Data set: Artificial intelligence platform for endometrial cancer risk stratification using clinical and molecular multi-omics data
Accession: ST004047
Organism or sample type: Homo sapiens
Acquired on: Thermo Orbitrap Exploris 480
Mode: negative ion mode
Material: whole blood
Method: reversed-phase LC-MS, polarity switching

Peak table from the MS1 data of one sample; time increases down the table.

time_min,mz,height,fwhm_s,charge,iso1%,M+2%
0.20,78.959,8.0e5,12,-,-,-
0.26,78.959,7.8e5,10,-,-,-
0.41,78.959,8.0e5,8,-,-,-
0.47,89.024,3.4e6,18,-,-,-
0.55,374.992,7.0e6,3,-,-,-
0.55,174.992,1.7e6,3,-,-,-
0.55,456.995,1.6e6,3,-,-,-
0.55,220.996,1.3e6,3,-,-,-
0.55,267.934,1.1e6,3,-,-,-
0.55,202.987,8.7e5,3,-,-,-
0.55,538.997,7.7e5,3,1,24,-
0.56,441.018,3.1e6,3,1,25,13
0.56,517.004,2.2e6,3,-,-,-
0.56,394.981,1.7e6,3,1,27,-
0.56,208.931,1.7e6,3,-,-,-
0.56,390.964,1.3e6,2,-,-,-
0.56,189.957,1.0e6,3,-,-,-
0.56,184.886,6.6e5,2,-,-,-
0.56,476.987,6.4e5,3,-,-,-
0.57,501.026,7.0e6,3,-,-,-
0.57,336.993,4.7e6,3,1,28,32
0.57,332.977,3.5e6,3,1,18,-
0.57,276.982,2.6e6,3,1,25,58
0.57,287.011,2.0e6,3,-,-,-
0.57,194.982,1.4e6,4,1,12,17
0.57,583.029,1.3e6,3,-,-,-
0.57,462.991,1.2e6,2,-,-,-
0.57,558.975,9.5e5,3,-,-,-
0.57,103.040,8.8e5,5,-,-,-
0.57,331.969,7.9e5,3,-,-,-
0.57,541.019,7.3e5,3,-,-,-
0.57,313.026,6.9e5,3,-,-,-
0.59,443.038,6.8e6,2,-,-,-
0.59,465.017,4.5e6,2,-,-,-
0.59,444.040,3.9e6,3,-,-,-
0.59,525.041,3.6e6,3,1,38,74
0.59,445.036,3.4e6,3,1,34,-
0.59,329.021,2.9e6,3,1,26,21
0.59,176.981,2.8e6,3,1,12,46
0.59,318.994,2.8e6,3,1,35,52
0.59,401.027,2.8e6,3,-,-,-
0.59,187.010,1.8e6,5,1,13,-
0.59,418.997,1.7e6,3,-,-,-
0.59,542.995,1.6e6,3,-,-,-
0.59,347.032,1.1e6,4,-,-,-
0.59,482.987,1.0e6,2,-,-,-
0.60,383.030,7.3e6,3,1,35,26
0.60,607.043,3.3e6,3,-,-,-
0.60,689.048,2.7e6,3,-,-,-
0.60,159.015,2.1e6,4,-,-,-
0.60,400.999,1.8e6,3,1,25,-
0.60,773.050,1.5e6,3,-,-,-
0.60,649.055,1.2e6,3,-,-,-
0.60,422.992,1.1e6,3,-,-,-
0.60,731.057,9.7e5,3,-,-,-
0.60,813.060,8.4e5,3,-,-,-
0.60,705.022,7.1e5,2,-,-,-
0.61,671.049,7.3e6,3,1,45,33
0.61,465.034,6.4e6,3,1,34,-
0.61,753.052,5.2e6,3,-,-,-
0.61,523.018,3.6e6,3,-,-,-
0.61,605.021,3.4e6,3,1,36,-
0.61,547.037,2.9e6,3,1,47,-
0.61,769.028,2.8e6,4,-,-,-
0.61,687.023,2.7e6,3,1,50,-
0.61,525.016,1.1e6,4,-,-,-
0.61,269.013,6.8e5,3,-,-,-
0.62,775.045,6.1e6,4,-,-,-
0.62,403.000,5.5e6,2,-,-,-
0.62,791.021,3.4e6,2,-,-,-
0.62,381.004,3.1e6,4,-,-,-
0.62,156.991,1.5e6,2,-,-,-
0.62,157.036,1.4e6,4,-,-,-
0.62,478.983,8.3e5,3,-,-,-
0.62,143.021,7.7e5,4,-,-,-
0.64,300.005,5.5e6,4,-,-,-
0.64,337.032,4.0e6,3,-,-,-
0.64,131.083,1.9e6,5,-,-,-
0.65,665.093,6.9e6,3,-,-,-
0.65,88.040,6.6e6,3,-,-,-
0.65,285.049,5.8e6,3,-,-,-
0.65,223.070,5.1e6,3,-,-,-
0.65,75.009,3.7e6,3,-,-,-
0.65,145.098,3.0e6,4,-,-,-
0.65,768.994,2.6e6,3,-,-,-
0.65,522.044,2.1e6,4,-,-,-
0.66,753.021,5.5e6,3,-,-,-
0.66,105.019,3.6e6,2,-,-,-
0.66,563.013,1.5e6,3,-,-,-
0.67,154.062,7.1e6,5,-,-,-
0.67,195.051,4.9e6,2,-,-,-
0.69,326.760,2.6e6,3,-,-,-
0.69,92.924,2.0e6,3,-,-,-
0.69,540.862,2.0e6,2,-,-,-
0.69,181.966,1.9e6,6,-,-,-
0.69,328.757,1.9e6,2,-,-,-
0.69,92.932,1.6e6,3,-,-,-
0.69,600.817,1.4e6,3,-,-,-
0.69,94.929,1.2e6,3,-,-,-
0.69,492.971,1.2e6,3,-,-,-
0.69,606.889,1.1e6,4,-,-,-
0.69,294.825,1.1e6,3,-,-,-
0.69,368.757,9.7e5,6,-,-,-
0.69,566.903,9.7e5,3,-,-,-
0.69,250.843,9.1e5,5,-,-,-
0.69,310.799,7.5e5,4,-,-,-
0.69,183.963,7.0e5,8,-,-,-
0.69,658.774,6.1e5,5,-,-,-
0.70,152.884,6.8e6,3,-,-,-
0.70,212.839,6.6e6,3,-,-,-
0.70,150.887,6.6e6,3,-,-,-
0.70,294.842,6.5e6,3,-,-,-
0.70,272.795,6.3e6,3,-,-,-
0.70,306.822,6.2e6,3,-,-,-
0.70,203.020,4.2e6,5,-,-,-
0.70,310.816,3.7e6,3,-,-,-
0.70,288.769,3.6e6,3,-,-,-
0.70,226.816,3.3e6,3,-,-,-
0.70,224.819,2.8e6,3,-,-,-
0.70,302.746,2.7e6,3,-,-,-
0.70,350.804,2.4e6,3,-,-,-
0.70,366.778,2.3e6,3,-,-,-
0.70,154.881,2.2e6,3,-,-,-
0.70,506.740,2.1e6,3,-,-,-
0.70,92.931,1.9e6,3,-,-,-
0.70,296.839,1.9e6,3,-,-,-
0.70,227.065,1.9e6,3,-,-,-
0.70,484.693,1.8e6,3,-,-,-
0.70,170.043,1.8e6,3,-,-,-
0.70,112.896,1.6e6,3,-,-,-
0.70,564.907,1.6e6,3,-,-,-
0.70,348.807,1.4e6,3,-,-,-
0.70,522.714,1.4e6,3,-,-,-
0.70,322.796,1.3e6,3,-,-,-
0.70,622.657,1.3e6,2,-,-,-
0.70,161.994,1.3e6,4,-,-,-
0.70,566.696,1.3e6,3,-,-,-
0.70,640.628,1.3e6,3,-,-,-
0.70,376.846,1.2e6,3,-,-,-
0.70,205.018,1.2e6,4,-,-,-
0.70,74.025,1.2e6,21,-,-,-
0.70,624.654,1.2e6,3,-,-,-
0.70,638.631,1.1e6,3,-,-,-
0.70,580.672,1.0e6,3,-,-,-
0.70,608.888,1.0e6,3,-,-,-
0.70,450.779,9.4e5,3,-,-,-
0.70,622.864,9.4e5,3,-,-,-
0.70,212.021,9.1e5,3,-,-,-
0.70,492.764,7.4e5,3,-,-,-
0.71,314.893,7.2e6,3,-,-,-
0.71,316.890,7.1e6,3,-,-,-
0.71,232.890,6.1e6,3,-,-,-
0.71,234.887,4.8e6,4,-,-,-
0.71,338.937,3.9e6,3,-,-,-
0.71,330.867,3.2e6,3,-,-,-
0.71,256.934,3.2e6,3,-,-,-
0.71,113.024,2.9e6,3,-,-,-
0.71,332.864,2.8e6,3,-,-,-
0.71,118.051,2.8e6,5,-,-,-
0.71,374.848,2.6e6,3,-,-,-
0.71,258.931,2.5e6,3,-,-,-
0.71,340.934,2.4e6,3,-,-,-
0.71,318.887,2.3e6,3,-,-,-
0.71,390.822,2.1e6,3,-,-,-
0.71,176.010,2.0e6,3,-,-,-
0.71,372.851,1.9e6,3,-,-,-
0.71,398.893,1.9e6,3,-,-,-
0.71,236.884,1.8e6,3,-,-,-
0.71,396.896,1.8e6,3,-,-,-
0.71,388.825,1.5e6,3,-,-,-
0.71,324.793,1.4e6,3,-,-,-
0.71,572.977,1.4e6,3,-,-,-
0.71,530.784,1.4e6,3,-,-,-
0.71,145.999,1.3e6,3,-,-,-
0.71,250.861,1.3e6,3,-,-,-
0.71,174.931,1.3e6,3,-,-,-
0.71,258.913,1.3e6,4,-,-,-
0.71,524.711,1.2e6,3,-,-,-
0.71,248.864,1.1e6,3,-,-,-
0.71,178.007,1.1e6,3,-,-,-
0.71,546.758,1.0e6,3,-,-,-
0.71,508.946,1.0e6,4,-,-,-
0.71,588.951,9.5e5,3,-,-,-
0.71,132.946,8.0e5,3,-,-,-
0.71,186.038,7.9e5,3,-,-,-
0.71,78.919,7.5e5,7,-,-,-
0.71,257.112,7.4e5,3,-,-,-
0.72,87.009,7.1e6,2,-,-,-
0.72,179.056,4.7e6,5,-,-,-
0.72,417.037,4.3e6,3,-,-,-
0.72,200.054,4.3e6,4,-,-,-
0.72,230.065,3.9e6,4,-,-,-
0.72,392.993,2.7e6,5,-,-,-
0.72,360.877,2.2e6,3,-,-,-
0.72,253.031,2.1e6,3,-,-,-
0.72,280.979,1.9e6,3,-,-,-
0.72,174.002,1.8e6,7,-,-,-
0.72,362.982,1.7e6,3,-,-,-
0.72,426.907,1.5e6,3,-,-,-
0.72,402.862,1.3e6,4,-,-,-
